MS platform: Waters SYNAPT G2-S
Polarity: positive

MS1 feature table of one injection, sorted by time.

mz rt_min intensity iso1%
810.751 23.37 8.7e2 -
830.666 23.37 8.7e2 -
437.233 23.37 7.4e2 -
356.683 23.37 7.4e2 -
841.678 23.37 6.8e2 -
207.186 23.37 6.7e2 -
542.263 23.37 6.1e2 -
737.482 23.37 5.3e2 -
468.388 23.37 4.4e2 -
347.181 23.45 2.4e3 -
611.351 23.45 9.3e2 -
428.372 23.45 7.8e2 -
357.239 23.45 6.8e2 -
716.546 23.45 6.2e2 -
407.336 23.45 6.2e2 -
753.475 23.45 5.6e2 -
635.372 23.45 5.6e2 -
371.327 23.51 7.7e2 -
381.108 23.51 7.1e2 -
340.392 23.51 5.8e2 -
385.291 23.51 4.9e2 -
815.633 23.57 1.3e3 -
790.597 23.57 1.0e3 -
784.488 23.57 7.2e2 -
794.725 23.57 6.3e2 -
166.134 23.57 5.8e2 -
655.374 23.57 5.5e2 -
182.189 23.57 5.5e2 -
809.542 23.57 5.4e2 -
234.185 23.57 5.1e2 -
761.585 23.65 7.4e2 -
195.122 23.65 7.4e2 -
206.119 23.65 6.7e2 -
820.730 23.65 6.5e2 -
793.543 23.65 5.8e2 -
264.195 23.65 5.1e2 -
787.594 23.71 1.2e3 -
309.213 23.71 9.5e2 -
814.630 23.71 9.5e2 -
225.196 23.71 8.8e2 -
696.434 23.71 7.9e2 -
311.267 23.71 6.9e2 -
600.471 23.71 6.4e2 -
278.107 23.71 4.6e2 -
487.504 23.79 1.8e3 -
811.597 23.79 9.1e2 -
789.600 23.85 9.3e2 -
745.538 23.85 9.3e2 -
381.110 23.85 6.4e2 -
628.493 23.85 5.9e2 -
181.033 23.85 5.1e2 -
832.685 23.93 1.4e3 45
837.611 23.93 1.0e3 -
813.615 23.93 1.0e3 -
759.561 23.93 1.0e3 -
709.447 23.93 9.8e2 -
747.545 23.93 7.1e2 -
120.982 23.93 5.8e2 -
225.160 23.93 5.7e2 -
177.128 23.93 5.3e2 -
360.957 23.93 5.0e2 -
812.610 23.93 4.6e2 -
271.151 23.99 6.9e2 -
357.240 23.99 6.7e2 -
773.581 24.05 6.9e2 -
749.532 24.05 6.5e2 -
309.189 24.05 6.2e2 -
283.048 24.05 5.9e2 -
824.756 24.05 5.8e2 -
315.178 24.05 5.5e2 -
365.135 24.05 5.1e2 -
614.174 24.14 9.6e2 -
731.528 24.14 9.5e2 -
473.319 24.14 9.1e2 -
665.426 24.14 7.5e2 -
325.208 24.14 6.3e2 -
789.642 24.20 1.2e3 -
839.641 24.20 7.9e2 -
693.442 24.20 7.6e2 -
761.571 24.20 7.3e2 -
584.470 24.20 5.8e2 -
430.242 24.20 5.1e2 -
745.547 24.28 1.2e3 -
717.520 24.28 7.1e2 -
776.584 24.28 6.9e2 -
146.165 24.28 6.0e2 -
335.166 24.28 4.6e2 -
372.657 24.34 6.3e2 -
749.512 24.34 5.6e2 -
551.493 24.42 7.4e2 -
151.096 24.42 6.0e2 -
782.717 24.42 4.4e2 -
437.234 24.48 4.6e2 -
816.659 24.54 8.2e2 -
585.291 24.54 7.7e2 -
381.108 24.54 6.4e2 -
804.613 24.54 5.8e2 -
845.677 24.62 1.2e3 -
402.408 24.68 7.0e2 -
